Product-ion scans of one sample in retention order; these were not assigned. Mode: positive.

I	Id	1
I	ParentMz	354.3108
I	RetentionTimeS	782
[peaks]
318.2616 [100.0]
103.0552 [93.7]
175.1306 [44.3]
337.3203 [30.0]
336.3928 [27.1]
335.7432 [10.4]
232.0726 [5.7]
//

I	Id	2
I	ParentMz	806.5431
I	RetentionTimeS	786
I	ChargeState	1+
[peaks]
320.2531 [100.0]
509.3360 [62.3]
607.6306 [35.8]
606.7012 [8.4]
621.6877 [7.0]
605.6210 [4.7]
788.7056 [4.5]
//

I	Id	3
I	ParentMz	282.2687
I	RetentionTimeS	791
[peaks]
265.2755 [100.0]
264.2874 [60.5]
247.2444 [48.6]
246.2661 [28.3]
245.2481 [4.7]
//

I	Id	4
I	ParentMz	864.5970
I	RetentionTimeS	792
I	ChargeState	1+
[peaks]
679.6187 [100.0]
806.5869 [84.1]
763.5538 [59.2]
531.3575 [43.8]
777.6926 [41.1]
847.7078 [23.5]
665.6436 [19.4]
846.4613 [18.8]
780.3903 [15.3]
580.2512 [14.3]
811.4235 [13.2]
828.4689 [12.7]
567.3945 [12.5]
805.6131 [11.7]
775.6999 [10.5]
769.1165 [10.5]
778.9272 [10.2]
814.0450 [9.1]
//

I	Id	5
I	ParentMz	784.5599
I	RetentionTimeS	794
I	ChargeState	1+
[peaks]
280.3290 [100.0]
298.2808 [87.9]
297.2971 [71.6]
585.4146 [68.4]
724.5531 [60.7]
296.2145 [58.6]
766.7498 [55.1]
767.6361 [49.0]
487.3701 [45.7]
725.4497 [42.2]
699.4262 [34.5]
279.2518 [27.4]
263.2721 [25.8]
488.4540 [23.6]
679.1669 [23.2]
749.4437 [21.3]
721.2665 [18.9]
741.5750 [18.9]
//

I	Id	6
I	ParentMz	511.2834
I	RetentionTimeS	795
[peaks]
454.2784 [100.0]
455.2388 [26.4]
453.2579 [18.9]
493.4762 [7.0]
494.3808 [5.0]
//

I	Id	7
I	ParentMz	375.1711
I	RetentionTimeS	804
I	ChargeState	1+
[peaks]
319.1100 [100.0]
375.1731 [58.3]
263.0474 [47.3]
//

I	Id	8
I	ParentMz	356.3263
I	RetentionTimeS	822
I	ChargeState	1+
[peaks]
318.2425 [100.0]
234.1177 [45.8]
92.9220 [32.2]
227.8406 [31.9]
110.9182 [31.6]
326.2615 [30.0]
98.0557 [28.9]
//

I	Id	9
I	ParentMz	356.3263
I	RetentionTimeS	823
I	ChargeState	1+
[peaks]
338.3395 [100.0]
318.3763 [58.1]
234.1779 [36.2]
284.2726 [32.1]
320.3483 [26.8]
339.3763 [23.3]
296.2756 [20.3]
269.1385 [15.3]
255.2333 [14.8]
211.0340 [12.9]
282.2312 [12.5]
256.2029 [12.3]
268.2047 [12.1]
300.2376 [9.5]
301.2364 [9.2]
272.2493 [7.9]
314.2724 [7.8]
200.1921 [6.7]
//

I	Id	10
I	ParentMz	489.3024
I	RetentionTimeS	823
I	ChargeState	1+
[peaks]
377.1787 [100.0]
376.1760 [59.6]
433.2418 [17.1]
320.1128 [13.9]
321.1157 [12.8]
375.1713 [10.8]
319.1092 [4.1]
//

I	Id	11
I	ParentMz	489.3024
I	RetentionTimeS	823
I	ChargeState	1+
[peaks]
433.2537 [100.0]
432.3217 [34.9]
377.1764 [21.2]
376.2032 [12.4]
//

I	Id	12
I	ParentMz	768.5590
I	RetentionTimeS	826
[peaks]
376.1757 [100.0]
432.2380 [69.8]
375.1725 [62.0]
377.1786 [49.3]
433.2412 [43.4]
431.2344 [33.9]
488.3010 [14.5]
489.3041 [14.1]
487.2961 [4.9]
319.1092 [4.8]
320.1134 [4.4]
//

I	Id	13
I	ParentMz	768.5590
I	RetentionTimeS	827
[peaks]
488.3293 [100.0]
489.2963 [89.8]
487.3499 [38.4]
432.2650 [34.0]
433.2573 [23.6]
431.2604 [17.1]
376.1818 [13.7]
375.2275 [9.4]
377.1873 [6.7]
//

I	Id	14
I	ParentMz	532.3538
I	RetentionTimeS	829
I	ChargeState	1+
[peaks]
375.1727 [100.0]
431.2348 [59.1]
487.2982 [16.7]
319.1101 [6.0]
//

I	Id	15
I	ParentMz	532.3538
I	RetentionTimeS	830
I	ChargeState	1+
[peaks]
487.3065 [100.0]
431.2360 [31.2]
515.3917 [8.9]
//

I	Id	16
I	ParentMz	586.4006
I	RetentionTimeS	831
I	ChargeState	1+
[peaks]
487.3354 [100.0]
569.6048 [51.2]
526.2737 [33.8]
568.9559 [23.1]
568.3363 [21.4]
431.2688 [18.7]
320.2399 [11.5]
387.4103 [8.4]
531.3492 [8.3]
544.2435 [7.8]
525.4239 [7.3]
392.3068 [6.1]
551.3931 [5.5]
309.3674 [5.2]
415.3381 [5.1]
545.3029 [5.1]
419.3452 [4.9]
325.2889 [4.7]
//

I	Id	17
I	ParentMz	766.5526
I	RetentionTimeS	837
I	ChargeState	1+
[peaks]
487.3037 [100.0]
431.2371 [35.6]
375.1935 [11.9]
749.5670 [9.4]
//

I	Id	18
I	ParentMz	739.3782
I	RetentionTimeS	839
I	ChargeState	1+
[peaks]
545.4055 [100.0]
721.4097 [46.9]
531.3608 [35.2]
253.1584 [33.3]
641.6196 [19.0]
681.6455 [17.1]
704.5611 [14.8]
695.3876 [13.6]
642.4406 [12.2]
488.5584 [11.5]
467.5020 [10.5]
663.1931 [9.9]
532.5409 [9.7]
722.3976 [9.6]
618.8444 [9.1]
640.6093 [8.8]
643.5113 [8.1]
613.5042 [7.8]
//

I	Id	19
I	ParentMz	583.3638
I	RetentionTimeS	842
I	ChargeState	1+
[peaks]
565.5547 [100.0]
525.4721 [71.6]
523.3707 [40.7]
460.6589 [38.1]
566.5270 [36.9]
376.3836 [29.5]
571.9634 [18.8]
524.6533 [17.3]
539.5657 [17.1]
574.0790 [15.1]
466.9383 [12.6]
507.3803 [12.4]
542.2565 [11.7]
269.3386 [11.3]
473.1585 [11.2]
439.3022 [11.1]
180.0715 [10.6]
498.2674 [10.5]
//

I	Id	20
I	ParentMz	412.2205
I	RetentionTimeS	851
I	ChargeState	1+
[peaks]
355.1508 [100.0]
356.1588 [74.8]
412.2212 [73.1]
313.1529 [20.1]
369.2157 [4.2]
//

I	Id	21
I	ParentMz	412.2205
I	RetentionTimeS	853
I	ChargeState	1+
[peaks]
356.1604 [100.0]
355.1796 [38.1]
369.2505 [13.0]
313.1679 [11.0]
394.3831 [5.0]
//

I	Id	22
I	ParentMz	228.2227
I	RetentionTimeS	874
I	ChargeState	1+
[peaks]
193.1861 [100.0]
211.1968 [96.7]
118.0035 [34.5]
188.8584 [33.8]
//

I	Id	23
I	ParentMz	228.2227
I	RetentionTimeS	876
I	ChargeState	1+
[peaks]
211.1902 [100.0]
193.1741 [42.1]
210.1692 [31.1]
192.1704 [20.9]
191.2093 [5.8]
136.1607 [4.3]
//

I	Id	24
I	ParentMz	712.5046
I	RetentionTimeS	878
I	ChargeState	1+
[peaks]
375.1723 [100.0]
319.1094 [27.6]
431.2345 [10.7]
//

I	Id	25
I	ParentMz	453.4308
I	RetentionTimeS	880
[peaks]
312.2614 [100.0]
128.9538 [64.2]
371.1638 [28.6]
104.9925 [23.3]
259.0679 [16.0]
435.3904 [14.9]
163.0920 [9.8]
274.8428 [8.9]
205.1770 [8.8]
390.3143 [8.3]
//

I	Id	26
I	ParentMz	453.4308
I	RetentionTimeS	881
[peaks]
227.1758 [100.0]
228.2368 [50.1]
435.3109 [47.7]
226.1913 [46.1]
312.2291 [27.1]
436.3904 [23.6]
372.1270 [8.1]
393.3035 [8.1]
210.1910 [7.3]
444.4152 [6.9]
371.2325 [6.6]
397.2370 [4.7]
395.1918 [4.7]
417.3364 [4.5]
259.1419 [4.3]
311.3511 [4.3]
//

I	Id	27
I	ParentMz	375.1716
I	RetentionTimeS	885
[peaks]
319.1096 [100.0]
375.1726 [93.9]
263.0471 [26.8]
//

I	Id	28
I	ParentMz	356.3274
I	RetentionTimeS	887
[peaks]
320.2562 [100.0]
227.1280 [10.6]
271.1835 [9.9]
165.0914 [6.4]
121.0644 [5.2]
318.2411 [4.1]
//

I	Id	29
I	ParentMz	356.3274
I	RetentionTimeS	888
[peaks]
320.3004 [100.0]
227.1454 [54.7]
339.3120 [34.3]
338.3252 [19.7]
321.2556 [5.9]
271.2708 [4.9]
288.1967 [4.8]
282.2865 [4.7]
//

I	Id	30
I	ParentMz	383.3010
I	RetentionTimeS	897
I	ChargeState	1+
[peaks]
365.3274 [100.0]
261.1417 [74.4]
323.2904 [43.1]
271.1581 [35.7]
313.3148 [32.3]
295.2600 [22.9]
251.2023 [22.6]
309.2827 [20.8]
347.4221 [20.1]
366.3255 [15.4]
149.0153 [14.9]
325.2440 [13.2]
337.3429 [13.2]
320.3708 [12.0]
324.2281 [10.8]
205.1596 [10.6]
341.1312 [9.5]
237.2667 [9.3]
//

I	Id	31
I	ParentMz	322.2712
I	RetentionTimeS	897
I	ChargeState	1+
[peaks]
322.2717 [100.0]
321.2637 [27.1]
321.2344 [15.9]
322.1748 [0.6]
322.3481 [0.6]
321.1462 [0.6]
322.1403 [0.5]
//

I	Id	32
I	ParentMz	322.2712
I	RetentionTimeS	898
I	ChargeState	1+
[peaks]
305.2155 [100.0]
304.2436 [56.6]
198.1544 [13.1]
303.3409 [11.6]
207.1491 [10.5]
287.2208 [9.2]
224.1649 [7.8]
294.2847 [7.7]
290.2487 [6.9]
286.2193 [5.5]
266.1781 [5.1]
262.2227 [5.1]
261.3027 [4.7]
189.1548 [4.6]
252.1499 [4.3]
//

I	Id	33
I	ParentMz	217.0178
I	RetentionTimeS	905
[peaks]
173.0699 [100.0]
157.0931 [94.6]
199.0700 [72.9]
175.1377 [58.1]
161.1229 [41.9]
155.0632 [31.3]
133.0257 [24.2]
175.9215 [23.8]
189.1355 [23.2]
119.0989 [17.5]
129.0914 [17.0]
171.0655 [15.6]
149.0782 [12.9]
174.0424 [10.6]
198.2384 [10.5]
158.1088 [9.1]
110.9834 [9.0]
115.0465 [7.4]
//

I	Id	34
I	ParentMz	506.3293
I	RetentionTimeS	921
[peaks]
433.2411 [100.0]
489.3045 [67.3]
377.1785 [58.3]
376.1754 [40.7]
432.2377 [28.5]
375.1722 [6.4]
128.9546 [6.0]
//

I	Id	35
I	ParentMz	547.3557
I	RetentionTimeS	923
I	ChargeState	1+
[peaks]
530.4080 [100.0]
505.2783 [20.3]
529.4026 [16.0]
487.4216 [14.3]
//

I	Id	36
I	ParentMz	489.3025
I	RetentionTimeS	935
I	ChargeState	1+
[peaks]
377.1787 [100.0]
376.1758 [65.3]
433.2418 [19.1]
321.1160 [13.5]
320.1123 [12.7]
375.1732 [10.9]
210.1100 [6.2]
432.2402 [4.8]
319.1116 [4.6]
//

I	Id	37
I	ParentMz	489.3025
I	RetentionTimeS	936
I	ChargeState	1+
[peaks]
433.3034 [100.0]
432.3424 [32.3]
377.2639 [17.7]
376.2433 [11.5]
471.3435 [4.0]
//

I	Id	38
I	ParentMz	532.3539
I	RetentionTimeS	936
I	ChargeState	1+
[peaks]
375.1726 [100.0]
431.2349 [25.6]
532.3536 [13.5]
319.1096 [13.1]
//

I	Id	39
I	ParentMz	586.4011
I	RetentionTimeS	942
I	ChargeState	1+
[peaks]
569.4656 [100.0]
568.5535 [16.5]
487.3846 [13.1]
526.2894 [8.8]
431.3070 [6.1]
415.2784 [5.0]
525.3241 [4.4]
551.4009 [4.4]
//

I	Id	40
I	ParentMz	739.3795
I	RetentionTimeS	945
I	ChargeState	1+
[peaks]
545.4261 [100.0]
721.8012 [32.8]
253.0672 [26.2]
487.4164 [13.9]
679.2435 [11.3]
488.2946 [9.0]
525.3634 [8.2]
477.4501 [8.2]
713.2972 [7.3]
489.2853 [7.2]
722.8402 [7.0]
649.5555 [6.1]
378.2229 [5.8]
607.6508 [5.5]
667.3216 [5.5]
550.9385 [5.3]
449.4347 [5.3]
490.4987 [5.2]
//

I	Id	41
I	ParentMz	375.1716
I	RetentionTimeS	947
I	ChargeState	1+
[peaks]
319.1100 [100.0]
375.1731 [59.9]
263.0474 [46.4]
//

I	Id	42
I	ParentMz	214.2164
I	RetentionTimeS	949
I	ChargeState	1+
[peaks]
88.1059 [100.0]
197.1111 [99.9]
179.2217 [60.3]
157.9876 [56.9]
102.1178 [45.6]
196.2074 [40.9]
172.1300 [35.6]
128.1102 [20.9]
161.1583 [20.3]
178.1581 [19.8]
86.0999 [19.6]
149.1367 [15.8]
116.0154 [13.3]
157.1201 [10.2]
100.0938 [10.1]
184.1869 [9.7]
109.1250 [9.5]
139.1559 [8.1]
//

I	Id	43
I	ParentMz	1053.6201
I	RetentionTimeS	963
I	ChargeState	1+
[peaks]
995.6652 [100.0]
509.3887 [86.6]
567.4547 [80.9]
546.3513 [47.4]
993.6292 [42.2]
485.3663 [34.5]
1036.6797 [30.2]
998.5101 [24.2]
997.5027 [22.9]
585.2667 [18.0]
994.5546 [11.9]
566.3093 [9.9]
1035.8892 [8.2]
531.4734 [6.8]
1037.5481 [6.3]
537.6121 [5.8]
965.7742 [5.7]
586.4539 [5.5]
//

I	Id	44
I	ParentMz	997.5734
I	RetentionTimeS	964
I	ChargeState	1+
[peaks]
510.3425 [100.0]
509.3744 [65.6]
511.3561 [62.3]
//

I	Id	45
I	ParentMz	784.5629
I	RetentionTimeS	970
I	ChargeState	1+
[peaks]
298.2415 [100.0]
766.6338 [46.9]
728.6317 [32.1]
487.4158 [27.0]
280.2985 [12.8]
767.6705 [7.0]
263.2729 [6.4]
431.2935 [5.6]
//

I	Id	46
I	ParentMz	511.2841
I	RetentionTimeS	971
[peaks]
454.2545 [100.0]
455.2325 [22.9]
453.2679 [19.8]
493.3486 [14.9]
494.5366 [10.0]
184.0953 [5.2]
//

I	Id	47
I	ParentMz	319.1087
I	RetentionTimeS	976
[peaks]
263.0352 [100.0]
301.2962 [13.4]
197.1123 [10.6]
//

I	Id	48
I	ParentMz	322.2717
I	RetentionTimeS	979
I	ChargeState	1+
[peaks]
305.2761 [100.0]
304.2247 [68.4]
287.2628 [15.3]
194.2252 [8.6]
163.7966 [8.5]
294.8106 [7.0]
286.2856 [6.7]
220.2506 [5.8]
266.1247 [5.8]
151.0851 [5.2]
264.2802 [4.7]
179.0254 [4.5]
224.2103 [4.4]
198.0504 [4.2]
276.2650 [4.2]
147.0466 [4.1]
//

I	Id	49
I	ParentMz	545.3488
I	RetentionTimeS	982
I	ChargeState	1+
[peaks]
184.0735 [100.0]
104.1069 [38.6]
185.0772 [16.5]
545.3445 [13.7]
527.3340 [8.0]
105.1105 [6.8]
//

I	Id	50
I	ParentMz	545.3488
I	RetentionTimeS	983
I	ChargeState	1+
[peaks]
527.4177 [100.0]
485.2594 [66.3]
526.4149 [58.0]
184.0291 [51.3]
185.0316 [7.8]
528.4227 [5.4]
//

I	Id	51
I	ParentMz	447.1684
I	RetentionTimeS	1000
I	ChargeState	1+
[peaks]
335.1591 [100.0]
391.1514 [78.6]
279.0837 [21.4]
271.1853 [20.5]
258.9848 [12.0]
222.9929 [11.0]
215.1870 [9.3]
429.3530 [8.2]
241.1741 [6.5]
431.2847 [5.2]
289.1971 [5.2]
141.0422 [4.3]
390.4011 [4.2]
430.4975 [4.2]
//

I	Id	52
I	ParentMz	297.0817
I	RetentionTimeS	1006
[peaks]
279.2638 [100.0]
281.0607 [36.3]
219.0808 [22.0]
261.2623 [21.2]
280.2823 [18.1]
262.2314 [9.9]
151.1648 [6.2]
205.1901 [5.9]
137.0924 [5.8]
278.2398 [5.3]
251.2955 [4.8]
//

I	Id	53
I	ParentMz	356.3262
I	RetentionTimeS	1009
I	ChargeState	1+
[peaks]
320.2686 [100.0]
339.2621 [39.5]
338.3016 [37.7]
300.2061 [31.4]
296.1994 [27.1]
226.2242 [24.0]
321.3117 [21.4]
341.2758 [15.5]
264.2894 [15.3]
137.0151 [11.6]
337.2924 [11.2]
284.2174 [11.0]
282.2317 [10.9]
301.8369 [7.4]
104.9626 [7.3]
197.0383 [7.2]
310.2233 [7.1]
216.0642 [6.6]
//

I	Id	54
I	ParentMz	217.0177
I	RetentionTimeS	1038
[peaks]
161.0452 [100.0]
147.0804 [78.2]
133.1229 [73.1]
172.9816 [71.4]
175.0239 [66.8]
199.1353 [66.3]
157.0601 [60.8]
135.0601 [49.8]
155.0576 [43.2]
121.0451 [41.1]
119.1380 [25.7]
109.0572 [20.9]
97.1102 [14.7]
95.0936 [14.1]
111.0436 [13.7]
149.0584 [13.0]
114.9973 [12.7]
128.9542 [11.9]
//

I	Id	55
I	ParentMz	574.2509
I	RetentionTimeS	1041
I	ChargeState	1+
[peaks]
528.3826 [100.0]
529.4096 [41.5]
506.3726 [20.8]
556.4039 [20.7]
463.3045 [20.5]
512.3590 [19.3]
184.0445 [15.2]
557.3970 [14.9]
555.4943 [14.6]
403.1721 [9.4]
507.2992 [8.9]
461.4632 [7.1]
538.4669 [5.5]
167.9884 [5.4]
395.3225 [5.0]
364.4301 [4.7]
515.3793 [4.5]
464.2483 [4.2]
//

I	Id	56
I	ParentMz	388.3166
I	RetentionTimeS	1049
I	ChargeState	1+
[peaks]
269.2481 [100.0]
133.0862 [15.1]
128.9540 [12.1]
315.1919 [7.7]
219.1393 [7.4]
206.9730 [6.0]
355.9205 [5.9]
259.1334 [5.7]
207.9084 [5.4]
373.4248 [5.2]
200.8129 [5.1]
165.0965 [4.6]
339.6967 [4.6]
//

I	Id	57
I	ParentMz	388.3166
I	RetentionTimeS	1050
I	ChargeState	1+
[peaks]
371.2770 [100.0]
269.3097 [53.4]
352.2460 [14.6]
315.2440 [9.1]
314.2352 [7.9]
353.1377 [7.8]
347.3144 [7.6]
332.2843 [7.6]
344.2389 [6.7]
329.6553 [5.7]
255.3101 [5.6]
276.2321 [5.1]
371.9018 [4.9]
330.2929 [4.7]
273.2418 [4.6]
287.3521 [4.5]
179.1994 [4.4]
258.2639 [4.2]
//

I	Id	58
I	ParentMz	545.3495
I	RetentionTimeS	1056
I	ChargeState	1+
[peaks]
527.4210 [100.0]
487.0644 [36.8]
485.3705 [28.4]
528.3692 [22.8]
460.2176 [14.6]
318.3307 [14.3]
459.3427 [13.6]
500.7193 [12.3]
499.4235 [11.9]
502.3793 [11.4]
473.8802 [10.9]
284.2591 [10.2]
509.5454 [9.6]
461.1910 [9.1]
443.4415 [8.4]
513.5450 [8.1]
526.5246 [8.1]
511.4601 [7.6]
//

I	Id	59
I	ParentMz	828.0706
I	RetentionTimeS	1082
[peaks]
340.0053 [100.0]
222.0141 [72.8]
606.5533 [22.5]
124.0368 [15.2]
120.9664 [12.5]
628.5362 [12.3]
166.2140 [7.3]
503.7616 [6.7]
653.6484 [6.6]
334.3395 [6.6]
358.8779 [6.4]
226.9422 [6.3]
224.0213 [6.2]
725.5088 [6.1]
401.4858 [6.1]
167.9222 [6.1]
268.8605 [5.8]
795.0219 [5.6]
//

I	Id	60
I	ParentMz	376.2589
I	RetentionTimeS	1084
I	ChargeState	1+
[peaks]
358.3584 [100.0]
316.2116 [92.4]
293.2457 [65.9]
320.2635 [62.6]
359.3293 [57.6]
302.2131 [48.2]
317.2009 [16.0]
209.1214 [14.7]
188.1684 [14.3]
135.0667 [11.8]
173.1314 [11.5]
107.1382 [11.1]
319.2120 [9.9]
294.2892 [9.5]
292.3050 [9.0]
108.1363 [8.6]
318.3393 [8.3]
243.1759 [7.8]
//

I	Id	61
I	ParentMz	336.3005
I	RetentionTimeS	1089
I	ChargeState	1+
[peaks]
318.3705 [100.0]
280.3259 [44.9]
300.2499 [44.0]
301.3379 [26.4]
206.1991 [17.9]
180.1009 [17.8]
276.1867 [14.9]
295.2006 [11.9]
231.1193 [11.5]
263.3150 [11.0]
152.1222 [10.8]
248.2735 [10.7]
305.2674 [10.5]
127.0857 [8.3]
278.1451 [8.1]
238.2396 [7.8]
113.0530 [7.4]
88.9448 [6.8]
//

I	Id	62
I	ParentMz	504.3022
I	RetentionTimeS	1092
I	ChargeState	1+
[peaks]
363.3068 [100.0]
487.3723 [40.6]
486.4185 [14.1]
//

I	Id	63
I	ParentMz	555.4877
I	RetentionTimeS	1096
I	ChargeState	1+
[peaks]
278.2291 [100.0]
328.1869 [54.3]
415.4666 [44.2]
538.5288 [39.2]
261.3096 [35.2]
537.5237 [23.2]
243.2026 [19.8]
327.2699 [16.7]
329.2572 [15.5]
326.3181 [14.2]
539.6006 [13.7]
546.5993 [12.3]
495.4145 [11.4]
497.5155 [8.3]
471.2039 [7.3]
208.2077 [6.4]
520.5445 [5.8]
498.3012 [5.5]
//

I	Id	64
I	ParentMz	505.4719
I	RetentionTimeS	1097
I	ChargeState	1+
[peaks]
421.2077 [100.0]
365.2678 [78.9]
422.1618 [70.9]
128.9536 [59.8]
166.0881 [47.4]
394.7935 [20.5]
453.3568 [20.4]
127.9750 [18.5]
170.9261 [17.7]
114.9068 [17.1]
//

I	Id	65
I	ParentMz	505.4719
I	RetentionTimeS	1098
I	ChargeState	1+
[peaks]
365.2756 [100.0]
488.3749 [59.3]
279.2126 [53.8]
489.4286 [52.0]
278.2798 [26.3]
393.3196 [20.2]
421.3198 [16.2]
422.2163 [12.8]
262.2828 [12.6]
363.3223 [11.9]
448.4009 [9.1]
320.3417 [8.7]
243.1705 [8.6]
261.2770 [8.5]
419.2930 [8.2]
445.8689 [7.8]
336.2879 [7.5]
417.2969 [7.5]
//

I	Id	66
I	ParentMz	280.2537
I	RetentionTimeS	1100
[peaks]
263.1983 [100.0]
262.2227 [58.5]
245.1685 [42.8]
244.1772 [20.3]
164.0565 [4.8]
//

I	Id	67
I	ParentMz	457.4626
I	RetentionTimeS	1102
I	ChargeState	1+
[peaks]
229.1721 [100.0]
230.1637 [58.5]
228.1812 [54.5]
//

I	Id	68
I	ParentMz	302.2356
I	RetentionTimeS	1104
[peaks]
285.1893 [100.0]
284.2059 [24.8]
267.2880 [20.2]
241.1461 [4.9]
135.0905 [4.0]
//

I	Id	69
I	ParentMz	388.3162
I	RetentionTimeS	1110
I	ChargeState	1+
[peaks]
388.3188 [100.0]
300.2331 [33.5]
111.9223 [28.1]
301.2917 [23.5]
274.1402 [21.4]
368.0543 [20.5]
233.7673 [20.3]
119.9874 [18.3]
216.7865 [17.3]
//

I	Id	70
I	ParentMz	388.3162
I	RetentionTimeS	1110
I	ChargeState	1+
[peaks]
371.3085 [100.0]
370.3424 [32.2]
328.4044 [14.6]
269.2960 [9.3]
353.2916 [7.7]
347.4237 [7.4]
358.2974 [5.6]
345.9664 [5.4]
332.3658 [5.3]
352.4310 [4.8]
261.1291 [4.7]
342.9854 [4.2]
225.2200 [4.0]
//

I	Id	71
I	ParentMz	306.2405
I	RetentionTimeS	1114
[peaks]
289.2511 [100.0]
288.1930 [62.1]
271.0411 [52.6]
263.1204 [16.9]
246.2741 [13.3]
191.1789 [12.4]
164.0875 [11.4]
152.1530 [11.0]
194.1967 [10.7]
151.1284 [10.5]
123.0711 [10.2]
250.2044 [10.0]
244.2599 [9.8]
179.0679 [9.4]
234.1381 [9.3]
201.0305 [8.6]
264.2551 [8.2]
251.0953 [8.2]
//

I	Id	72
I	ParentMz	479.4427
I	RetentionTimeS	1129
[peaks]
419.2406 [100.0]
420.2527 [64.6]
251.1546 [61.6]
252.1548 [39.1]
250.1423 [29.8]
461.2931 [24.0]
421.3746 [12.1]
367.2239 [10.3]
462.3336 [5.4]
318.2651 [4.2]
//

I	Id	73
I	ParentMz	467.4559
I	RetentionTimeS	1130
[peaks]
240.2172 [100.0]
228.2440 [69.9]
449.3776 [27.3]
353.1512 [19.7]
354.0933 [15.1]
431.4549 [9.0]
407.3803 [8.5]
450.5012 [7.1]
458.9457 [6.6]
362.3132 [6.3]
239.0362 [5.0]
393.3746 [4.9]
409.3958 [4.2]
451.4437 [4.0]
//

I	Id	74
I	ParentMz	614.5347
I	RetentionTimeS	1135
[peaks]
502.4536 [100.0]
475.4485 [28.6]
460.4452 [12.2]
501.4666 [9.9]
140.0268 [4.4]
503.4875 [4.1]
//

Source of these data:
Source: Homo sapiens
Acquired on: LTQ Orbitrap Velos
Time: 24 hours
Treatment: MERS-CoV delta35 mutant infection
Method: lipidomics, positive mode
Material: Calu-3 2B4 cells
Project: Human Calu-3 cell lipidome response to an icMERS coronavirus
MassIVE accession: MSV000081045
